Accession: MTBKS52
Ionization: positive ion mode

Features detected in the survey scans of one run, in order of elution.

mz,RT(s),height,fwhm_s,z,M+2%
100.510,212,1.4e1,20,-,-
169.982,213,1.2e1,4,-,-
702.211,214,2.1e1,3,-,-
457.106,214,2.0e1,4,-,-
112.959,214,2.0e1,4,-,-
332.040,214,1.8e1,3,-,-
115.965,214,1.6e1,17,-,-
743.208,215,3.9e1,3,-,-
139.026,215,1.3e1,6,-,-
112.016,216,1.7e1,7,-,-
437.171,216,1.5e1,6,-,-
262.108,216,1.0e1,3,-,-
295.127,216,3.3e1,4,-,-
147.049,216,1.0e1,4,-,-
349.183,217,3.0e1,3,-,-
597.154,217,2.8e1,6,-,-
635.069,218,5.0e1,3,-,-
436.180,218,4.9e1,8,-,-
680.065,218,4.7e1,2,-,-
1216.216,218,3.9e1,3,-,-
585.171,218,3.1e1,4,-,-
318.037,218,1.5e1,2,-,-
481.127,218,1.2e1,2,-,-
565.153,218,1.1e1,4,-,-
130.159,219,2.5e1,3,-,-
100.507,219,1.1e1,6,-,-
154.995,220,1.4e1,6,-,-
727.213,221,2.7e1,4,1,-
100.510,221,1.0e1,6,-,-
401.160,223,4.3e1,3,-,-
111.987,223,1.6e1,3,-,-
112.965,223,1.6e1,7,-,-
773.214,224,3.1e1,2,-,-
159.968,224,1.6e1,3,-,-
655.188,224,1.2e1,3,-,-
115.966,224,1.2e1,6,-,-
255.126,224,1.2e1,3,-,-
117.938,224,1.2e1,5,-,-
437.206,225,3.1e1,3,-,-
727.197,226,2.0e1,4,-,-
112.016,226,1.3e1,6,-,-
130.011,226,1.0e1,4,-,-
407.170,227,1.9e1,5,-,-
169.981,227,1.7e1,4,-,-
145.932,227,1.3e1,3,-,-
111.983,228,1.6e1,5,-,-
115.968,228,1.1e1,3,-,-
743.202,229,3.0e1,6,-,-
597.154,229,4.2e1,5,-,-
634.565,229,2.1e1,3,-,-
608.604,230,3.9e1,2,-,-
564.143,230,3.7e1,2,-,-
675.085,230,2.4e1,4,-,-
609.616,230,1.9e1,2,-,-
114.971,230,1.4e1,7,-,-
112.958,230,1.3e1,8,-,-
461.105,230,1.4e1,5,-,-
1212.210,230,1.2e1,6,-,-
597.142,231,3.1e1,4,-,-
158.006,231,1.1e1,5,-,-
407.175,231,1.8e1,7,-,-
154.992,231,1.6e1,2,-,-
409.186,232,3.5e1,3,-,-
440.109,232,1.5e1,2,-,-
607.608,233,4.7e1,3,-,-
338.551,233,4.2e1,5,2,-
629.143,233,2.2e1,3,-,-
318.041,233,1.9e1,5,-,-
635.568,233,1.3e1,2,-,-
545.155,233,1.1e1,4,-,-
318.535,233,1.0e1,5,-,-
598.151,233,1.5e1,4,-,-
564.137,234,5.1e1,3,-,-
1198.231,234,4.4e1,4,1,-
1146.304,234,4.3e1,2,-,-
620.097,234,1.3e1,5,-,-
618.070,234,3.2e1,3,-,-
1763.394,234,1.3e1,3,-,-
1182.215,235,4.2e1,2,-,-
588.149,235,4.1e1,5,-,-
385.128,236,3.6e1,3,-,-
1229.219,236,3.1e1,2,-,-
897.152,236,2.0e1,3,-,-
627.161,236,3.9e1,4,-,-
545.037,237,4.3e1,3,-,-
970.142,237,1.7e1,3,-,-
447.099,237,2.8e1,3,-,-
662.074,237,2.5e1,3,-,-
115.970,237,1.1e1,3,-,-
659.152,238,1.1e1,4,-,-
787.210,239,2.9e1,3,-,-
758.208,239,1.6e1,4,-,-
236.941,239,1.0e1,7,-,-
641.282,239,1.0e1,3,-,-
159.966,239,1.0e1,10,-,-
727.212,239,4.5e1,4,-,-
175.147,240,3.0e1,3,-,-
583.171,240,1.6e1,4,-,-
617.152,240,1.4e1,3,-,-
186.961,241,4.2e1,10,-,-
158.008,241,1.2e1,5,-,-
632.295,241,1.2e1,3,-,-
209.159,242,4.9e1,3,-,-
442.132,242,3.6e1,2,-,-
443.137,242,2.1e1,3,-,-
112.962,242,1.3e1,4,-,-
173.132,242,1.0e1,2,-,-
437.230,243,3.7e1,3,-,-
110.017,243,1.3e1,10,-,-
156.966,243,1.0e1,7,-,-
128.952,244,4.9e1,32,-,-
111.984,244,2.1e1,4,-,-
661.303,244,1.7e1,4,-,-
403.249,244,1.6e1,3,-,-
329.161,244,1.0e1,3,-,-
112.016,244,1.8e1,8,-,-
592.112,245,2.6e1,2,-,-
171.997,245,1.2e1,6,-,-
595.161,245,4.3e1,4,-,-
433.114,245,2.8e1,4,-,-
330.553,245,2.3e1,3,-,-
445.108,245,1.6e1,2,-,-
620.088,245,1.4e1,5,-,-
145.936,245,1.3e1,5,-,-
732.068,247,5.0e1,5,-,-
1071.127,247,2.1e1,3,-,-
789.227,247,1.2e1,3,-,-
143.958,247,1.0e1,5,-,-
293.067,247,4.8e1,4,-,-
1408.194,247,2.9e1,2,-,-
481.980,247,2.4e1,4,-,-
322.178,248,3.7e1,3,-,-
143.965,248,1.2e1,6,-,-
151.039,249,2.8e1,4,-,-
110.019,249,1.1e1,3,-,-
774.191,250,3.0e1,3,-,-
642.278,250,2.3e1,3,-,-
603.107,250,3.1e1,5,-,-
957.116,251,1.4e1,4,-,-
591.609,251,3.7e1,3,-,-
310.037,251,2.4e1,4,-,-
1187.228,251,1.3e1,4,-,-
330.553,252,3.8e1,3,-,-
158.002,252,1.4e1,10,-,-
141.961,253,4.4e1,83,-,-
181.050,253,3.9e1,3,-,-
481.262,254,2.9e1,2,-,-
110.019,254,1.1e1,6,-,-
186.962,255,3.6e1,8,-,-
593.142,255,1.7e1,3,-,-
655.186,255,1.6e1,2,-,-
111.989,255,1.4e1,4,-,-
100.509,255,1.2e1,9,-,-
115.966,256,2.3e1,4,-,-
111.984,256,1.9e1,6,-,-
156.970,256,1.4e1,5,-,-
945.161,258,2.6e1,3,1,-
649.580,258,1.8e1,4,1,-
647.100,258,1.3e1,3,-,-
614.118,258,1.3e1,5,-,-
918.372,258,1.1e1,6,-,-
636.235,259,3.6e1,2,-,-
325.040,259,2.7e1,5,-,-
553.318,259,1.9e1,5,-,-
169.981,259,1.4e1,5,-,-
530.048,259,1.3e1,5,-,-
633.133,259,3.6e1,5,-,-
111.988,259,2.2e1,6,-,-
531.040,259,1.4e1,4,-,-
623.122,259,1.1e1,3,-,-
619.141,260,2.9e1,4,-,-
612.185,260,1.0e1,4,-,-
577.153,260,3.7e1,4,-,-
112.959,260,1.3e1,8,-,-
695.091,261,1.4e1,4,-,-
114.970,261,1.1e1,10,-,-
611.171,263,4.9e1,4,-,-
171.999,263,1.5e1,7,-,-
612.162,263,1.4e1,4,-,-
154.994,263,1.1e1,5,-,-
145.930,263,1.1e1,4,-,-
128.955,264,5.2e1,6,-,-
518.221,264,3.0e1,4,-,-
426.030,264,2.4e1,3,-,-
780.186,265,3.3e1,3,-,-
665.084,265,2.6e1,5,-,-
799.182,265,1.5e1,5,-,-
801.187,266,4.2e1,4,1,-
484.255,266,3.9e1,2,-,-
1434.307,266,3.4e1,3,-,-
663.134,266,3.3e1,5,-,-
651.616,266,2.6e1,3,-,-
842.116,266,2.5e1,5,1,-
177.056,266,1.8e1,3,-,-
373.247,266,1.2e1,5,-,-
1464.293,266,4.3e1,3,1,-
1272.326,266,4.1e1,3,-,-
789.596,266,3.6e1,4,-,-
421.061,266,2.1e1,4,-,-
373.234,266,1.9e1,4,-,-
559.048,267,3.1e1,3,-,-
785.188,267,2.9e1,2,-,-
545.200,267,1.7e1,2,-,-
169.975,267,1.2e1,4,-,-
535.148,268,1.0e1,5,-,-
579.178,268,3.7e1,10,-,-
580.165,268,1.4e1,4,-,-
736.741,269,1.9e1,3,-,-
209.081,269,1.5e1,3,-,-
346.236,269,1.0e1,3,-,-
171.997,269,1.0e1,3,-,-
611.162,270,3.2e1,10,-,-
100.510,270,1.3e1,11,-,-
771.217,271,4.9e1,3,-,-
374.231,271,2.6e1,2,-,-
111.986,271,1.9e1,8,-,-
110.019,271,1.3e1,6,-,-
114.967,271,1.2e1,3,-,-
169.979,272,1.7e1,3,-,-
201.120,272,1.0e1,4,-,-
186.957,274,3.5e1,6,-,-
711.181,274,2.7e1,3,-,-
112.016,274,2.5e1,7,-,-
423.122,274,1.6e1,3,-,-
610.200,276,1.3e1,3,-,-
609.186,277,2.7e1,4,-,-
461.769,277,3.9e1,3,-,-
378.102,277,1.6e1,2,-,-
559.162,280,3.6e1,5,-,-
110.017,280,1.4e1,4,-,-
609.186,281,4.3e1,3,-,-
137.062,281,3.9e1,3,-,-
505.201,281,3.5e1,3,-,-
154.988,281,1.3e1,4,-,-
779.177,281,1.3e1,3,-,-
145.929,281,1.1e1,8,-,-
540.247,282,2.6e1,3,-,-
159.966,282,1.1e1,6,-,-
423.129,283,1.4e1,5,-,-
112.963,283,1.3e1,8,-,-
158.006,283,1.2e1,8,-,-
165.053,283,4.3e1,3,-,-
565.166,283,1.1e1,5,-,-
285.056,284,1.1e1,3,-,-
589.185,284,2.0e1,3,-,-
533.198,284,1.5e1,3,-,-
110.017,284,1.3e1,9,-,-
557.163,285,4.4e1,3,-,-
831.225,285,2.8e1,3,-,-
655.177,286,4.5e1,4,-,-
114.972,286,1.3e1,8,-,-
156.969,288,1.3e1,4,-,-
652.412,289,1.3e1,3,-,-
171.996,289,1.2e1,4,-,-
186.962,290,4.0e1,6,-,-
112.960,290,1.3e1,6,-,-
159.966,290,1.3e1,6,-,-
186.959,290,3.8e1,35,-,-
758.022,291,2.6e1,3,3,-
111.984,291,2.0e1,5,-,-
112.016,291,2.0e1,9,-,-
428.071,291,4.7e1,3,1,-
1654.334,291,3.1e1,3,-,-
815.192,292,3.5e1,5,-,-
679.105,292,3.1e1,4,-,-
839.637,292,1.1e1,3,-,-
1625.353,292,4.6e1,2,-,-
833.215,292,3.9e1,3,-,-
812.672,292,3.4e1,4,-,-
165.053,293,2.8e1,4,-,-
809.628,293,1.6e1,5,-,-
143.962,293,1.0e1,5,-,-
1263.354,293,3.5e1,3,-,-
786.193,293,2.5e1,5,-,-
1286.244,293,1.2e1,2,-,-
778.031,293,1.1e1,3,-,-
827.129,294,4.5e1,4,-,-
809.158,294,4.4e1,4,-,-
798.167,294,3.7e1,3,-,-
790.673,294,1.3e1,4,-,-
825.615,294,1.1e1,4,-,-
649.091,294,3.8e1,2,-,-
770.213,294,3.6e1,4,-,-
413.060,294,3.4e1,5,-,-
782.668,294,2.0e1,4,-,-
415.071,294,1.5e1,6,-,-
112.960,294,1.3e1,6,-,-
414.569,294,1.3e1,3,-,-
139.988,296,1.5e1,4,-,-
851.256,296,2.2e1,4,-,-
463.132,296,2.2e1,3,-,-
115.967,297,2.0e1,27,-,-
169.979,297,1.6e1,7,-,-
110.017,297,1.6e1,4,-,-
706.316,297,1.0e1,3,-,-
717.199,298,4.8e1,4,-,-
433.085,298,3.4e1,3,-,-
567.172,299,5.1e1,4,-,-
579.174,299,3.9e1,3,-,-
145.929,300,1.2e1,7,-,-
772.227,300,3.5e1,4,-,-
596.165,301,2.0e1,6,-,-
803.226,301,1.4e1,3,-,-
169.977,301,1.3e1,6,-,-
114.972,301,1.2e1,7,-,-
112.960,302,1.3e1,6,-,-
642.215,302,2.0e1,6,-,-
569.315,303,3.8e1,3,2,-
661.179,303,3.4e1,4,-,-
738.109,303,2.9e1,3,1,-
371.215,303,1.2e1,4,-,-
182.971,303,1.2e1,4,-,-
534.206,303,1.1e1,5,-,-
141.961,304,4.5e1,27,-,-
589.184,304,2.6e1,4,-,-
331.080,304,2.4e1,5,-,-
701.163,304,2.0e1,4,-,-
154.994,305,1.5e1,4,-,-
117.939,306,1.1e1,4,-,-
599.141,307,2.0e1,6,-,-
171.995,307,1.4e1,5,-,-
114.969,307,1.3e1,6,-,-
177.058,308,1.3e1,3,-,-
351.072,308,1.2e1,4,-,-
156.968,308,1.1e1,8,-,-
595.171,309,4.8e1,4,-,-
594.270,309,4.7e1,15,-,-
393.194,309,2.6e1,4,-,-
317.033,310,4.4e1,4,-,-
112.018,310,2.4e1,8,-,-
838.733,310,1.2e1,6,-,-
655.189,311,2.0e1,5,-,-
100.508,312,1.3e1,17,-,-
503.194,313,3.6e1,4,-,-
156.972,314,1.4e1,7,-,-
154.996,314,1.4e1,10,-,-
110.019,314,1.5e1,11,-,-
171.990,316,1.3e1,13,-,-
111.986,316,2.4e1,29,-,-
112.016,316,2.3e1,10,-,-
117.961,316,1.1e1,4,-,-
858.192,317,2.1e1,4,-,-
892.204,317,2.6e1,3,-,-
154.992,317,1.4e1,5,-,-
772.246,318,1.4e1,4,-,-
631.104,318,1.5e1,4,-,-
158.007,318,1.1e1,4,-,-
634.091,319,1.9e1,3,-,-
401.162,319,1.7e1,5,-,-
757.204,319,3.6e1,3,-,-
496.401,319,2.0e1,4,-,-
1038.678,319,2.0e1,2,-,-
1042.190,319,1.7e1,5,-,-
1285.223,319,1.2e1,3,-,-
546.058,320,1.9e1,5,-,-
899.152,320,1.3e1,5,-,-
509.126,320,1.7e1,3,-,-
948.798,321,1.1e1,4,-,-
507.111,321,3.6e1,4,-,-
469.051,322,2.4e1,5,-,-
815.216,322,1.4e1,3,-,-
156.965,322,1.3e1,3,-,-
799.182,322,1.3e1,4,-,-
351.072,322,2.8e1,4,-,-
195.138,323,3.3e1,3,-,-
258.890,323,1.0e1,4,-,-
114.971,324,1.7e1,5,-,-
154.998,324,1.6e1,6,-,-
115.968,324,1.6e1,4,-,-
331.093,324,1.4e1,4,-,-
142.968,324,1.2e1,5,-,-
186.959,325,4.1e1,38,-,-
520.234,325,3.3e1,3,-,-
859.212,325,1.1e1,3,-,-
111.983,326,2.2e1,6,-,-
115.962,326,1.6e1,5,-,-
111.986,328,2.0e1,12,-,-
720.218,328,2.5e1,4,-,-
112.959,329,1.2e1,5,-,-
492.114,329,1.0e1,6,-,-
175.151,330,3.3e1,3,-,-
845.205,330,1.1e1,3,-,-
169.975,330,1.6e1,4,-,-
154.989,331,1.8e1,9,-,-
401.160,331,1.2e1,4,-,-
112.018,332,2.3e1,4,-,-
771.213,332,3.1e1,4,-,-
714.196,332,2.3e1,4,-,-
747.192,332,1.3e1,5,-,-
671.202,333,4.2e1,3,-,-
177.054,333,1.7e1,3,-,-
126.959,333,1.0e1,5,-,-
736.216,333,2.6e1,3,-,-
139.023,334,1.0e1,5,-,-
715.189,334,2.9e1,5,-,-
557.163,335,4.1e1,4,-,-
802.225,335,3.1e1,3,-,-
433.243,335,3.2e1,3,-,-
715.177,335,1.3e1,5,-,-
595.302,336,2.3e1,4,-,-
